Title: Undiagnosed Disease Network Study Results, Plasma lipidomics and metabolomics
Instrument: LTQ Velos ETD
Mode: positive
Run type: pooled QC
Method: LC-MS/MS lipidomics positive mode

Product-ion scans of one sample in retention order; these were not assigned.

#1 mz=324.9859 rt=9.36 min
30-100%: 307.0392. 5-30%: 308.2903, 304.1042, 289.2408, 282.1929, 279.2895, 265.0891, 237.2064, 195.0751, 193.0490, 165.1577, 137.1002, 136.1496, 122.9658.

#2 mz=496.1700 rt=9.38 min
30-100%: 478.3153. 5-30%: 479.3527, 364.2547, 341.4101, 184.0238. 0-5%: 477.3621.

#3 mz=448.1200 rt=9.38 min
30-100%: 362.0256, 361.0261, 344.0151, 343.0151. 5-30%: 360.0292, 342.0174, 341.0046, 327.9842, 225.0452, 151.0415, 150.0441, 149.0447, 147.0642. 0-5%: 166.0426.

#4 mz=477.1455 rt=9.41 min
30-100%: 459.3749, 458.6548, 441.4173. 5-30%: 460.3917, 445.1938, 442.4058, 431.2913, 421.2862, 419.2660, 416.8806, 389.1790, 377.4614, 357.1159, 343.3775.

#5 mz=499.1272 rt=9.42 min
30-100%: 482.2177. 5-30%: 481.3653, 480.3102, 467.3463. 0-5%: 442.2168, 441.4397.

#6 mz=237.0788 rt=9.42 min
30-100%: 219.2035, 179.0974, 177.1493, 104.1056. 5-30%: 214.0202, 205.1845, 191.8705, 189.8434, 159.8317, 149.1174, 144.1879, 136.9904, 119.1127, 105.0553.

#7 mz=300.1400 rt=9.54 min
30-100%: 283.2138, 282.2072, 168.1149. 5-30%: 265.2661, 244.2089, 239.1760, 230.1471, 225.9672, 184.1905, 171.1083, 82.0363. 0-5%: 240.2196, 120.0477, 113.1191.

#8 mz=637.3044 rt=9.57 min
30-100%: 581.1959, 393.0101. 5-30%: 525.1325, 469.0522, 449.0686, 413.0361, 336.9903. 0-5%: 363.1227, 306.9938.

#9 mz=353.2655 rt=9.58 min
30-100%: 335.2728, 317.3008, 230.1952. 5-30%: 295.1705, 293.1672, 207.1329, 193.2441, 191.1619, 179.0899, 172.1451, 165.0914, 151.0773, 123.1096, 97.0366.

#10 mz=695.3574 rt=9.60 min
30-100%: 677.5569, 659.3276, 637.2134, 457.1943. 5-30%: 678.5087, 657.3969, 653.4067, 649.6530, 639.4556, 621.2995, 610.3527, 563.3507, 419.2921, 184.1186.

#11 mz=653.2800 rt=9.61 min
30-100%: 653.2826, 597.2197. 5-30%: 541.1569, 409.0634, 329.0971.

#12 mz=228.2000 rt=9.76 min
30-100%: 211.0704, 193.0552, 175.0486. 5-30%: 210.1338.

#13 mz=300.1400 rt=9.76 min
30-100%: 283.2861, 282.2479. 5-30%: 267.0238, 265.1870, 264.1772, 241.1320, 226.2444, 225.2415, 217.1957, 215.0622, 212.2583, 207.2563, 107.1021, 97.0402.

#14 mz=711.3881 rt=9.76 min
30-100%: 447.1692, 369.1825. 5-30%: 653.3300, 621.3110, 181.0259. 0-5%: 184.0740.

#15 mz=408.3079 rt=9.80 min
30-100%: 390.4298, 362.3308, 334.3131, 266.2354, 250.1822, 249.2369, 221.1420. 5-30%: 391.4722, 389.7195, 372.3055, 222.1362, 220.1759, 206.0901, 136.9563.

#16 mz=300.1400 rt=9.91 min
30-100%: 283.2855. 5-30%: 290.6840, 282.2691, 264.1020, 171.1000.

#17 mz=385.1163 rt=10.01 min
30-100%: 163.0605. 5-30%: 299.0617, 281.0512, 237.0794, 181.0711, 149.0449. 0-5%: 297.0461.

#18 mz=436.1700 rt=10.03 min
30-100%: 239.0759, 237.0795. 5-30%: 238.0802, 165.0568, 163.0606. 0-5%: 387.1151.

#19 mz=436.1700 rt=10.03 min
30-100%: 387.0447. 5-30%: 419.0450, 418.3847, 386.1720, 239.0137, 238.0209, 237.0102.

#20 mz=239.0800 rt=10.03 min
30-100%: 221.2383. 5-30%: 227.0819, 222.2808, 207.1236, 197.0893, 192.9449, 177.0845, 151.1985, 138.9185, 113.0673.

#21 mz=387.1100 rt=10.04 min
30-100%: 165.0570, 163.0605. 5-30%: 387.1147, 301.0591, 283.0483, 281.0514, 183.0677, 181.0711, 164.0599, 151.0415, 149.0448. 0-5%: 299.0405, 282.0517, 239.0755.

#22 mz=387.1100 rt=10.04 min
30-100%: 165.0205, 163.0021. 5-30%: 283.0681, 181.0039, 164.0211.

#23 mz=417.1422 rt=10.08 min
30-100%: 357.1471, 346.9743, 343.0001, 328.9637. 5-30%: 374.2316, 361.1576, 344.9749, 336.3492, 326.9667, 265.2599, 151.8273, 143.1346.

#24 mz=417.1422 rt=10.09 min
30-100%: 399.3683, 357.1286, 329.0649. 5-30%: 409.1105, 400.2898, 398.4201, 381.2621, 375.2828, 361.2313, 358.9779, 347.2465, 342.7798, 333.0250, 302.9867.

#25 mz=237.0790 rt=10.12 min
30-100%: 223.0985, 123.0256, 111.0048, 105.0970.

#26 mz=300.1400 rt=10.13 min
30-100%: 283.2170, 282.3462. 5-30%: 287.1818, 264.1557, 255.2251, 240.2668, 233.0444, 214.8630, 210.1624, 183.2038, 180.0389, 145.1909, 123.0930, 114.0351.

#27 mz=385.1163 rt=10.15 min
30-100%: 163.0605. 5-30%: 299.0616, 281.0512, 237.0793, 181.0711, 149.0449. 0-5%: 297.0459.

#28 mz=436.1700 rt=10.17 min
30-100%: 239.0759, 237.0795. 5-30%: 238.0802, 165.0577, 163.0600.

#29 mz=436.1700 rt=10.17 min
30-100%: 387.0381. 5-30%: 419.1836, 386.4002, 239.0337, 238.0347, 237.0099.

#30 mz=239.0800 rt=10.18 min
30-100%: 221.1966. 5-30%: 195.0591, 193.0251, 183.1417, 181.1584, 179.0942, 177.1405, 165.1369, 150.9861, 133.0893, 123.0456.

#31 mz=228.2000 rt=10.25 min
30-100%: 211.1306, 193.1082, 175.1211.

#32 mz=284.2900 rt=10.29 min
30-100%: 267.1851, 266.1677. 5-30%: 256.0887, 228.2274, 225.0322, 224.2191, 222.1672, 200.0341, 165.1329, 151.9859, 140.1806, 134.0652, 133.1752, 125.0171.

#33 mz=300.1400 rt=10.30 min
30-100%: 283.1186, 282.1385, 258.1726. 5-30%: 266.2055, 264.1059, 254.1782, 241.9565, 241.1816, 225.1251, 181.1807, 169.1813, 110.9761, 105.9592. 0-5%: 268.2958.

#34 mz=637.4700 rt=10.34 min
30-100%: 628.9481. 5-30%: 620.5176, 606.8484, 581.1691, 502.8698, 377.7543, 355.7576, 341.2460. 0-5%: 584.8049, 399.8225, 385.2946.

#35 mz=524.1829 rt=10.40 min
30-100%: 506.3137, 475.0787. 5-30%: 507.3162, 505.3629, 474.4140, 428.9737, 184.0053.

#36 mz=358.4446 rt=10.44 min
30-100%: 341.2813, 340.2578, 300.1908, 270.0700. 5-30%: 326.2665, 313.1321, 298.2540, 289.8124, 284.1657, 271.1726, 269.2980, 251.2079, 228.1831, 227.1802.

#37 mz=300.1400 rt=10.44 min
30-100%: 283.2003, 282.2880, 240.1562, 186.1027, 174.1039. 5-30%: 242.1854, 236.1743, 222.1642, 221.2597, 217.2188, 200.1047, 168.0804, 115.0851, 97.0816.

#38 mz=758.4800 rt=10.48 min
30-100%: 699.4210, 575.4282. 5-30%: 184.0735. 0-5%: 146.9820.

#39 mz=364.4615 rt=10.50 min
30-100%: 347.2890, 321.1514, 304.3258. 5-30%: 361.3354, 333.2583, 322.3005, 307.3028, 306.1746, 305.1906, 303.3779, 277.3351, 248.0971, 226.2265, 153.1599.

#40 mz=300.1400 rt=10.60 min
30-100%: 283.3334. 5-30%: 282.1900, 272.2729, 264.2778, 254.3211, 241.3029, 212.0872, 200.2204, 175.8928, 141.0500, 113.9725, 106.0062, 104.1326, 71.0882.

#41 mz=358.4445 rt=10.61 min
30-100%: 328.8522, 318.8562, 269.9663. 5-30%: 300.8452, 267.9679, 229.9236, 227.9251. 0-5%: 317.8600.

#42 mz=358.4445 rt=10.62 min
30-100%: 342.1025, 341.1278, 340.2639, 298.3718. 5-30%: 323.3070, 314.0816, 301.2254, 285.2673, 271.0985, 270.1401, 245.9446, 218.2067, 184.0654, 136.9188.

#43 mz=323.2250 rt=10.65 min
30-100%: 305.1912. 5-30%: 306.1729, 304.2495, 295.2692, 287.2589, 281.1637, 277.1723, 265.2525, 263.1416, 262.1996, 249.1332, 235.1532, 209.0801, 193.1476.

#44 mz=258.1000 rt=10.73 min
30-100%: 241.1011, 240.2223. 5-30%: 230.2037, 226.2777, 217.0273, 216.1850, 215.0819, 200.1721, 198.0498, 181.0986, 171.1284, 138.1649. 0-5%: 157.9044, 104.0363.

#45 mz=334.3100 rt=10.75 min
30-100%: 334.3066, 317.2836. 5-30%: 299.2734, 123.1168, 109.1010, 95.0853. 0-5%: 289.2884, 226.2169, 212.2011, 198.1855, 151.1482, 137.1324, 135.1169.

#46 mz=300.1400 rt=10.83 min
30-100%: 283.2155, 282.0508, 254.1370, 125.0735. 5-30%: 264.0504, 259.1461, 257.9125, 240.1735, 226.0980, 216.7625, 210.1888, 203.0853, 181.1698, 110.9048.

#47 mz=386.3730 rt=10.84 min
30-100%: 369.1704, 368.1517, 329.1589, 327.2669, 326.0706, 322.9171, 310.2600, 283.0932, 282.0525, 256.2919, 163.9907, 163.0063. 5-30%: 345.0241, 328.4011.

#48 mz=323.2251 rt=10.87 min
30-100%: 305.1526. 5-30%: 306.2718, 287.3472, 281.2282, 277.2566, 265.1874, 263.2390, 235.1642, 231.1288, 192.9157, 191.1123, 179.0136, 141.1583, 122.9901.

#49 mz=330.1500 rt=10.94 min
30-100%: 313.3524, 312.3047. 5-30%: 311.2751, 207.0748, 186.2151.

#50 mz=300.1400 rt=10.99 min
30-100%: 283.2286, 282.1924, 265.2009. 5-30%: 280.9938, 240.0361, 239.1869, 222.0652, 220.2419, 215.1806, 195.0928, 180.9983, 167.9853, 151.1021, 86.9901.

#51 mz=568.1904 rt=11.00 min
30-100%: 355.0692, 299.0617, 281.0505, 237.0793, 223.0636. 5-30%: 495.8034, 415.0397, 371.1004, 341.0219, 327.8250, 285.0084, 266.9998, 221.0819, 149.0443.

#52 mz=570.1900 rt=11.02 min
30-100%: 520.9936. 5-30%: 553.3484, 373.0421, 372.0279, 371.0067.

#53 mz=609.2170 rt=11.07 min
30-100%: 592.6038, 591.4253. 5-30%: 590.4977, 575.3873, 572.9528, 563.0271, 553.3651, 551.3479, 550.4185, 548.6659, 535.2856, 523.3651, 437.2853, 405.4478.

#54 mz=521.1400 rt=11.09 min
30-100%: 505.0145, 282.9571. 5-30%: 504.3462, 300.9810, 298.9194, 281.9822, 280.9647.

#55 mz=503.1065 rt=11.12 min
30-100%: 415.0369, 344.9765, 299.0617, 281.0512, 149.0449. 5-30%: 359.0290, 341.0177, 326.9661, 239.0951, 221.0844, 167.0555, 147.0656.

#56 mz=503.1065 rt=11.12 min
30-100%: 415.0247, 281.0850. 5-30%: 341.0370, 299.0305, 221.1497.

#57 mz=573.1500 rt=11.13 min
30-100%: 573.1475. 5-30%: 573.3610, 572.3618.

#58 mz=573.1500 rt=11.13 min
30-100%: 555.3902, 524.0594. 5-30%: 563.9990, 554.3356, 537.5064, 523.2120, 513.2202, 376.1609, 375.1133, 374.1137, 373.1218. 0-5%: 556.2558, 450.1065.

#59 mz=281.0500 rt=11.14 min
30-100%: 263.2280, 207.1446, 206.1537. 5-30%: 264.2526, 253.2674, 245.1114, 239.2191, 235.2339, 205.1125, 155.0769, 150.9402, 149.1895, 123.0514, 104.9283.

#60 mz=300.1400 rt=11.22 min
30-100%: 283.1549, 282.2568. 5-30%: 259.1248, 240.2063, 187.1821, 168.1416, 106.0330. 0-5%: 272.2131, 264.2859, 244.2653, 162.0938.
